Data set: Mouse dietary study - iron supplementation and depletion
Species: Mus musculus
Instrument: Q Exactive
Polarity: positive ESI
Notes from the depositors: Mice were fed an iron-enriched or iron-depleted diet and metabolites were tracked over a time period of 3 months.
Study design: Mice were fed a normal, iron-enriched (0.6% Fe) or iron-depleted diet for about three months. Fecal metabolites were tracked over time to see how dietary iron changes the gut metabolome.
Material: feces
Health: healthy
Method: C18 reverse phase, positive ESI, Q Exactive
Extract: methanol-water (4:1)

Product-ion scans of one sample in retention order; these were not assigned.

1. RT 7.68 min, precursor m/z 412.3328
mass/charge  abundance
-------------------------
81.0706      33
95.0861      36
133.1012     33
135.1174     37
147.1172     34
216.1830     47
323.2651     58
341.2756     147
357.2791     124
359.2855     1000
